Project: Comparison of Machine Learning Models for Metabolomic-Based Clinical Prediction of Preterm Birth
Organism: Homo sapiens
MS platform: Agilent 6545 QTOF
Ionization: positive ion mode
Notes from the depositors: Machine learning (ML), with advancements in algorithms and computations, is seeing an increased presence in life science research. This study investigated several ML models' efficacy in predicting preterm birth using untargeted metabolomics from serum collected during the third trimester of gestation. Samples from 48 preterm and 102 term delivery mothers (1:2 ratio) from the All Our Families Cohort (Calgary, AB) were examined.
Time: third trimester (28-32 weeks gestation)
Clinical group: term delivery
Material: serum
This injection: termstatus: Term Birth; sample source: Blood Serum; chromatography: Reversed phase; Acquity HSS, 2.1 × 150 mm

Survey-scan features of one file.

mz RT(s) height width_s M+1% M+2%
972.558 267 2.6e3 11 33 -
171.100 267 1.8e3 4 - -
663.381 267 7.5e2 11 - -
989.565 267 1.8e3 14 50 -
475.290 267 9.6e2 11 - -
253.152 267 9.6e2 3 - -
248.125 268 1.2e3 3 - -
153.091 268 9.9e2 10 - -
971.555 268 5.4e3 11 - -
476.304 268 3.0e3 3 - -
874.502 268 2.2e3 15 50 -
892.511 268 9.9e2 16 - -
455.261 268 5.1e3 5 24 -
477.305 268 2.5e3 10 - -
209.115 268 2.3e3 6 - -
212.117 268 2.2e3 3 - -
258.131 268 2.0e3 7 - -
217.106 268 1.5e3 4 - -
219.061 268 9.1e2 7 - -
285.130 269 2.6e3 7 14 -
514.305 269 1.4e3 11 - -
254.174 269 1.3e3 4 - -
157.549 269 7.9e2 4 - -
137.036 269 7.4e2 4 - -
208.095 269 9.4e2 4 - -
251.088 269 8.0e2 6 - -
240.180 269 5.6e3 3 12 -
331.171 269 1.7e3 5 18 -
402.268 269 1.2e3 4 - -
848.486 269 1.2e3 23 51 -
185.128 270 3.4e3 3 10 -
223.153 270 2.0e3 3 - -
211.143 270 1.0e3 3 - -
179.067 270 9.8e2 5 - -
190.180 270 7.7e2 4 - -
561.810 270 1.3e3 13 58 -
328.231 270 7.9e2 6 - -
174.127 270 5.2e3 7 - -
344.193 270 1.0e3 5 - -
175.077 271 2.1e3 5 - -
194.115 271 2.2e3 4 - -
511.286 271 1.2e3 15 - -
254.136 271 1.0e3 3 - -
818.476 271 5.7e3 7 39 12
552.806 271 1.6e3 12 78 -
207.099 272 3.8e3 6 - -
222.110 272 1.8e3 4 - -
172.097 272 1.0e3 4 - -
608.841 272 1.1e3 13 - -
229.105 272 3.0e3 7 - -
513.303 273 5.7e3 10 - -
565.281 273 1.7e3 4 21 -
495.239 273 1.2e3 3 26 -
166.086 273 8.8e2 4 - -
237.168 273 7.5e2 10 - -
279.169 273 4.8e3 6 14 -
617.345 273 1.2e3 15 73 -
985.569 273 1.2e3 18 - -
567.330 273 1.1e3 11 - -
123.044 273 9.9e2 4 - -
609.343 273 7.8e2 18 - -
142.122 274 8.9e2 4 - -
170.118 274 2.5e3 4 - -
248.125 274 2.4e3 3 - -
188.128 274 9.7e2 5 - -
294.690 274 8.4e2 5 48 -
180.101 274 1.5e3 4 - -
253.141 274 1.2e3 6 - -
959.554 274 8.5e2 24 - -
530.823 274 8.2e2 11 - -
204.063 274 8.1e2 4 - -
129.091 275 4.8e3 3 10 -
386.204 275 3.4e3 4 22 -
566.329 275 3.2e3 10 - -
213.073 275 2.5e3 4 - -
608.340 275 2.1e3 19 - -
588.373 275 2.1e3 4 29 -
271.151 275 9.9e2 8 - -
240.157 275 2.0e3 3 16 -
421.203 275 1.5e3 4 - -
224.127 275 1.1e3 5 - -
929.544 276 2.5e3 13 - -
358.208 276 1.9e3 4 - -
196.096 276 1.6e3 7 - -
377.176 276 1.1e3 4 - -
520.330 276 2.0e3 3 21 -
460.733 276 1.3e3 4 56 -
199.131 276 8.9e2 4 - -
255.120 277 6.0e3 4 11 -
273.130 277 3.9e3 5 13 -
481.274 277 8.7e2 4 - -
402.234 277 2.7e3 3 23 -
986.570 277 7.5e2 19 - -
347.166 277 4.8e3 6 16 -
150.089 278 2.5e3 4 - -
239.070 278 2.1e3 4 - -
58.065 278 2.1e3 3 - -
104.044 278 1.7e3 4 - -
227.089 278 1.4e3 5 - -
138.062 278 8.3e2 9 - -
174.091 278 7.5e2 3 - -
209.078 278 5.1e3 5 10 -
117.549 278 3.4e3 4 - -
128.107 278 3.0e3 4 - -
211.143 278 3.1e3 4 12 -
663.873 279 1.5e3 12 47 -
930.547 279 1.3e3 13 - -
203.044 279 2.5e3 3 - -
144.549 279 1.0e3 6 - -
475.323 279 7.8e2 3 - -
446.294 279 7.5e2 4 - -
192.101 279 1.4e3 4 - -
469.276 279 1.2e3 6 35 -
531.800 279 7.8e2 12 - -
290.195 280 1.5e3 4 - -
609.307 280 1.6e3 3 32 -
243.113 280 1.6e3 4 22 -
664.375 280 1.3e3 15 - -
375.197 281 1.1e3 5 - -
199.027 281 9.6e2 3 - -
205.044 281 2.6e3 3 - -
233.114 281 1.3e3 3 - -
372.257 281 1.3e3 5 - -
672.878 281 1.1e3 14 76 -
275.125 281 1.4e3 3 - -
279.119 281 1.4e3 7 - -
120.531 281 9.0e2 3 - -
539.266 281 8.4e2 3 - -
167.106 282 2.1e3 3 - -
719.408 282 1.7e3 13 75 -
728.412 282 1.4e3 13 88 -
262.089 282 1.1e3 3 - -
261.156 282 1.1e3 3 - -
622.355 282 7.6e2 19 - -
257.135 282 3.3e3 4 - -
229.106 282 3.2e3 4 15 -
211.057 282 2.5e3 4 - -
281.103 282 1.8e3 3 - -
285.005 282 1.0e3 3 - -
267.120 283 4.9e3 4 16 -
163.549 283 1.4e3 4 - -
250.143 283 1.3e3 4 - -
189.050 283 1.3e3 4 - -
301.161 283 1.2e3 9 - -
471.735 283 1.0e3 4 53 -
350.224 283 8.6e2 12 46 -
183.033 283 7.8e2 4 - -
386.203 283 4.1e3 3 19 -
143.117 283 1.4e3 3 - -
564.356 283 1.0e3 4 - -
335.135 283 2.2e3 3 27 -
783.947 283 1.2e3 12 49 -
103.054 283 1.1e3 3 - -
587.335 283 8.7e2 12 59 -
720.410 283 8.4e2 17 - -
143.036 283 8.4e2 4 - -
774.942 284 1.2e3 11 - -
268.151 284 8.9e2 4 - -
211.132 284 8.2e2 5 - -
283.113 284 1.6e3 9 - -
625.373 284 1.5e3 13 - -
465.229 284 8.1e2 4 - -
452.735 284 1.2e3 5 50 -
784.448 284 1.2e3 12 - -
160.075 284 8.5e2 8 - -
365.147 284 7.6e2 8 - -
831.478 285 9.0e2 15 - -
677.397 285 2.2e3 10 45 19
405.758 285 8.9e2 9 - -
608.756 285 8.7e2 3 60 -
624.370 285 4.9e3 12 - -
238.143 285 3.2e3 3 15 -
216.099 285 9.0e2 4 - -
253.140 286 1.4e3 8 - -
597.765 286 1.1e3 3 57 -
361.147 286 8.0e2 5 - -
383.129 286 4.8e3 4 15 -
735.438 286 3.6e3 17 - -
343.135 286 1.4e3 3 - -
775.444 286 1.4e3 14 56 -
830.476 286 1.4e3 15 - -
289.160 286 1.3e3 6 - -
592.345 286 9.9e2 5 49 -
421.202 286 7.5e2 3 - -
525.738 286 1.5e3 3 45 -
839.982 286 1.0e3 11 33 -
363.478 286 8.8e2 3 46 -
121.088 286 7.5e2 3 - -
495.276 287 5.0e3 4 23 -
251.174 287 1.5e3 3 - -
736.440 287 1.3e3 14 - -
429.171 287 1.2e3 4 - -
653.333 287 1.0e3 3 33 -
554.249 287 7.7e2 3 52 -
126.091 287 1.8e3 3 - -
414.234 287 1.2e3 22 - -
261.065 287 1.2e3 3 - -
241.139 287 1.1e3 4 - -
255.120 287 5.0e3 5 - -
199.094 287 1.2e3 4 - -
131.001 287 1.1e3 5 - -
338.161 287 9.3e2 4 - -
273.159 288 1.4e3 3 - -
839.480 288 1.3e3 12 52 -
267.155 288 8.6e2 4 - -
449.838 288 1.4e3 3 56 -
886.511 288 1.1e3 13 62 -
847.505 288 1.1e3 18 - -
830.977 288 1.1e3 12 36 -
269.135 288 5.6e3 10 12 -
391.192 288 3.0e3 6 19 -
345.150 288 2.8e3 4 15 -
666.270 288 2.7e3 4 65 -
655.279 288 2.0e3 4 69 -
211.141 288 1.4e3 3 - -
355.135 288 1.1e3 6 - -
161.057 288 1.0e3 4 - -
864.406 288 9.3e2 3 40 -
674.252 288 8.1e2 3 68 -
158.117 288 8.0e2 3 - -
306.205 289 3.0e3 3 18 -
120.044 289 8.5e2 4 - -
698.403 289 7.9e2 14 84 -
215.125 289 1.8e3 5 - -
197.078 289 1.6e3 4 - -
122.055 289 1.4e3 9 - -
886.010 289 8.5e2 10 - -
165.088 289 3.0e3 3 10 -
416.284 289 1.2e3 5 - -
895.516 289 1.2e3 11 - -
580.344 289 9.1e2 9 51 -
249.109 290 4.4e3 4 - -
475.323 290 2.1e3 3 24 -
109.101 290 1.1e3 8 - -
613.339 290 5.3e3 3 26 -
271.114 290 4.7e3 6 12 -
318.164 290 4.5e3 4 27 -
257.099 290 2.6e3 5 - -
594.343 290 1.6e3 16 60 -
608.382 290 7.5e2 3 - -
95.085 290 1.9e3 4 - -
538.808 290 1.3e3 15 28 -
140.546 290 1.2e3 3 - -
483.274 290 1.2e3 15 - -
950.548 290 1.0e3 12 60 -
184.133 290 7.8e2 3 - -
105.070 290 7.5e2 3 - -
123.080 291 2.9e3 4 12 -
224.125 291 1.9e3 4 - -
263.086 291 1.6e3 3 - -
788.465 291 1.5e3 15 54 -
203.065 291 1.1e3 8 - -
275.124 291 1.0e3 4 - -
941.544 291 1.0e3 15 88 -
201.112 291 3.4e3 4 - -
151.075 291 1.7e3 3 - -
183.101 291 1.3e3 3 - -
219.122 291 8.1e2 3 - -
195.149 291 7.4e2 3 - -
355.210 291 3.1e3 3 19 -
172.133 291 2.2e3 7 - -
137.060 291 1.3e3 3 - -
247.054 291 1.3e3 8 - -
297.179 291 1.1e3 5 - -
120.033 291 7.9e2 3 - -
317.156 292 2.9e3 10 - -
957.570 292 1.6e3 17 - -
951.050 292 8.8e2 10 69 -
944.563 292 4.5e3 14 25 8
231.122 292 1.3e3 6 - -
754.438 292 8.3e2 10 - -
846.504 292 2.5e3 16 - -
212.125 292 1.6e3 8 - -
229.104 293 5.2e3 7 9 -
372.224 293 1.6e3 3 25 -
958.570 293 9.6e2 18 - -
352.164 293 2.7e3 3 20 -
360.174 293 1.2e3 3 43 -
209.114 293 3.2e3 12 - -
213.110 294 1.6e3 5 - -
525.302 294 1.1e3 15 - -
140.107 294 8.6e2 3 - -
539.305 294 3.7e3 4 18 -
315.135 294 1.4e3 3 - -
227.088 294 1.5e3 8 - -
244.123 294 1.3e3 9 - -
650.379 294 1.2e3 16 - -
309.129 295 1.3e3 4 - -
703.412 295 8.0e2 10 50 -
239.125 295 5.3e3 4 12 -
227.125 295 2.2e3 10 15 -
182.190 295 1.2e3 3 - -
483.288 295 1.1e3 3 34 -
997.579 295 9.2e2 11 - -
340.177 296 4.7e3 3 29 -
268.151 296 4.2e3 3 - -
199.094 296 3.0e3 3 - -
234.109 296 9.1e2 5 - -
899.532 296 8.7e2 17 76 52
657.366 296 2.6e3 3 27 -
297.093 296 2.1e3 3 - -
705.412 296 1.5e3 16 - -
345.187 296 1.4e3 7 - -
387.161 296 5.3e3 3 17 -
486.189 296 9.1e2 4 57 -
435.218 297 2.1e3 6 21 -
649.876 297 1.4e3 16 - -
178.086 297 1.3e3 3 - -
132.080 297 7.4e2 4 - -
327.140 297 4.1e3 10 - -
238.143 297 1.6e3 3 - -
109.064 298 1.4e3 4 - -
169.086 298 1.2e3 4 - -
279.181 298 1.2e3 3 - -
183.101 298 1.1e3 5 - -
140.095 298 1.0e3 3 - -
191.115 298 1.8e3 3 - -
761.447 298 1.3e3 14 - -
263.124 298 1.3e3 4 - -
207.062 298 1.2e3 3 - -
213.146 299 1.1e3 3 - -
460.309 299 9.7e2 5 - -
382.187 299 1.2e3 4 44 -
165.089 299 1.1e3 8 - -
169.549 299 7.5e2 5 - -
179.064 300 3.9e3 4 9 -
222.111 300 1.1e3 3 - -
147.043 300 8.9e2 4 - -
760.944 300 1.4e3 14 - -
207.098 300 4.1e3 5 - -
281.098 300 2.5e3 9 - -
196.094 300 2.0e3 5 - -
144.043 300 9.3e2 3 - -
231.122 301 3.9e3 3 13 -
204.104 301 2.9e3 4 - -
164.557 301 2.0e3 3 23 -
583.328 301 1.8e3 4 25 -
705.912 301 1.3e3 13 - -
872.514 301 1.4e3 12 53 -
372.224 301 1.1e3 3 - -
359.712 301 7.9e2 3 55 -
928.548 301 7.8e2 14 - -
175.073 301 2.0e3 4 - -
701.391 301 9.9e2 4 43 -
362.189 302 4.4e3 3 28 -
816.479 302 1.6e3 13 82 -
343.135 302 9.3e2 4 - -
111.080 302 2.2e3 4 - -
279.119 302 1.8e3 5 18 -
361.182 303 3.8e3 8 - -
235.093 303 2.8e3 5 - -
927.547 303 1.2e3 15 - -
872.012 303 1.1e3 13 - -
181.083 303 3.0e3 4 - -
153.090 303 1.8e3 12 - -
257.098 303 7.9e2 4 - -
114.091 303 1.7e3 3 - -
404.200 304 1.1e3 3 35 -
219.098 304 8.9e2 5 - -
172.075 304 7.6e2 3 - -
386.273 304 1.2e3 7 - -
199.094 305 2.9e3 3 12 -
188.070 305 9.0e2 3 - -
401.177 305 5.7e3 4 14 -
124.557 305 2.8e3 7 - -
244.107 305 1.1e3 3 - -
479.244 305 1.2e3 6 29 -
149.552 305 9.3e2 3 - -
263.086 305 8.9e2 4 - -
281.173 306 6.0e3 3 14 -
221.114 306 2.2e3 16 - -
212.059 306 2.1e3 6 - -
159.536 306 1.7e3 4 18 -
928.047 306 1.2e3 13 - -
301.065 306 8.8e2 3 - -
323.145 306 8.2e2 18 - -
167.593 306 7.4e2 5 - -
335.137 306 5.1e3 5 14 -
145.070 306 3.9e3 5 - -
177.088 306 3.3e3 3 14 -
150.090 306 2.4e3 12 - -
983.581 306 1.2e3 12 - -
139.022 306 2.0e3 3 - -
384.705 306 1.0e3 3 - -
389.213 306 9.7e2 7 - -
287.145 307 3.6e3 16 - -
627.354 307 9.4e2 4 - -
381.724 307 7.4e2 3 - -
384.203 307 2.9e3 3 - -
104.044 307 2.0e3 7 - -
233.114 307 1.2e3 6 - -
983.080 308 8.5e2 12 - -
207.062 308 1.2e3 4 - -
228.120 309 7.9e2 4 - -
426.213 309 7.7e2 3 - -
483.292 309 7.7e2 4 - -
267.994 309 1.3e3 8 - -
167.070 309 9.7e2 3 - -
232.984 310 3.0e3 7 8 -
157.133 310 2.9e3 3 - -
